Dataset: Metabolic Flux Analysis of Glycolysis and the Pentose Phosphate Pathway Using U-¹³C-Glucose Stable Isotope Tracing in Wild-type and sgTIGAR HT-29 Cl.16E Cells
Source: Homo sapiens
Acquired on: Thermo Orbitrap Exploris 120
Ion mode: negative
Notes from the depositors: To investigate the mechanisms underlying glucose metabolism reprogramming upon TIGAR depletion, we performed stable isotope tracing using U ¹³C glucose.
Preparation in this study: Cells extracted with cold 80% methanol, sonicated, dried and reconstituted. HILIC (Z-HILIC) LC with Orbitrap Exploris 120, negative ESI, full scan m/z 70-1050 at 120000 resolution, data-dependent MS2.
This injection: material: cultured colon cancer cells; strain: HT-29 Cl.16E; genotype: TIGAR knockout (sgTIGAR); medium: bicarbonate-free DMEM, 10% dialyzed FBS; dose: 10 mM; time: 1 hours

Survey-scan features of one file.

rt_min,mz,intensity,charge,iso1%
0.45,233.0833,2.3e5,-,-
0.45,695.1946,2.0e5,-,-
0.45,328.1192,1.8e5,-,-
0.45,281.1430,4.3e5,-,-
0.45,167.0615,2.4e5,-,-
0.46,230.9969,8.0e5,-,-
0.46,183.1390,5.0e5,-,-
0.46,84.9907,4.0e5,-,-
0.46,257.1394,2.7e5,-,-
0.46,277.1445,7.6e5,1,18
0.46,146.9660,7.0e5,-,-
0.46,182.0095,5.0e5,-,-
0.46,313.2385,4.7e5,-,-
0.46,227.1652,3.4e5,-,-
0.46,630.3415,3.1e5,-,-
0.46,265.1574,3.1e5,-,-
0.46,257.2122,2.0e5,-,-
0.46,245.1394,1.8e5,-,-
0.47,183.0047,1.2e6,-,-
0.47,609.3602,9.8e5,-,-
0.47,654.3414,2.8e5,1,42
0.47,760.5688,2.8e5,-,-
0.47,283.1340,2.3e5,-,-
0.47,632.3572,1.8e5,-,-
0.47,606.3414,3.7e5,-,-
0.48,93.0094,1.1e6,-,-
0.48,253.1234,4.4e5,1,25
0.48,762.5848,3.8e5,1,27
0.48,251.1652,2.7e5,-,-
0.48,594.3412,1.8e5,-,-
0.48,371.0594,1.8e5,-,-
0.48,273.1272,1.2e6,2,31
0.48,162.9824,1.1e6,-,-
0.48,759.5657,6.2e5,-,-
0.48,165.9791,6.1e5,-,-
0.48,309.1705,4.4e5,1,18
0.48,733.5502,3.0e5,-,-
0.48,656.3571,2.3e5,-,-
0.48,610.3625,2.1e5,-,-
0.49,221.1547,1.4e6,1,17
0.49,215.0020,1.2e6,-,-
0.49,582.3418,1.1e6,1,31
0.49,581.3292,7.1e5,-,-
0.49,295.1340,3.8e5,1,31
0.49,315.2541,2.7e5,-,-
0.49,375.1788,2.5e5,-,-
0.49,158.1267,1.5e6,-,-
0.49,761.5818,7.6e5,-,-
0.49,169.1234,4.0e5,-,-
0.49,378.1533,3.6e5,-,-
0.49,211.0563,3.0e5,-,-
0.49,220.1468,2.6e5,-,-
0.49,243.1966,2.5e5,-,-
0.49,628.3257,2.4e5,-,-
0.49,283.1915,2.3e5,-,-
0.49,325.2021,2.0e5,-,-
0.49,208.0616,1.7e5,-,-
0.49,534.3200,3.3e5,1,29
0.49,98.9491,2.8e5,-,-
0.49,469.3647,2.2e5,-,-
0.49,99.0088,1.8e5,-,-
0.50,225.0076,5.1e5,-,-
0.50,239.1264,1.7e6,1,13
0.51,237.1860,6.4e5,1,17
0.51,414.2133,6.3e5,1,24
0.51,281.1759,4.8e5,1,16
0.51,634.2761,2.1e5,-,-
0.51,554.3093,5.4e5,-,-
0.51,213.1496,4.8e5,1,20
0.51,810.5303,2.4e5,-,-
0.51,145.0408,2.3e5,-,-
0.51,613.2509,1.8e5,-,-
0.51,167.0201,1.8e5,-,-
0.52,530.2891,8.3e5,-,-
0.52,159.0564,7.8e5,-,-
0.52,172.0404,7.1e5,-,-
0.52,72.9931,5.2e5,-,-
0.52,121.0408,4.0e5,-,-
0.52,93.0458,2.5e5,-,-
0.52,229.1809,1.8e5,-,-
0.53,203.0020,3.8e5,-,-
0.53,85.0043,3.5e5,-,-
0.53,225.1107,3.2e5,-,-
0.53,610.2763,2.8e5,-,-
0.53,244.1376,2.3e5,-,-
0.53,289.1657,8.3e5,-,-
0.53,270.2075,6.0e5,-,-
0.53,273.1342,2.9e5,-,-
0.53,285.2071,2.7e5,-,-
0.53,136.8917,2.5e5,-,-
0.53,482.2947,2.3e5,-,-
0.53,153.8686,2.1e5,-,-
0.53,328.9910,2.0e5,-,-
0.53,588.2919,1.9e5,-,-
0.54,134.8947,7.0e5,-,-
0.54,909.5498,3.6e5,1,61
0.54,129.0558,3.4e5,-,-
0.54,199.1340,2.9e5,-,-
0.54,226.0180,2.9e5,-,-
0.54,531.2928,2.7e5,-,-
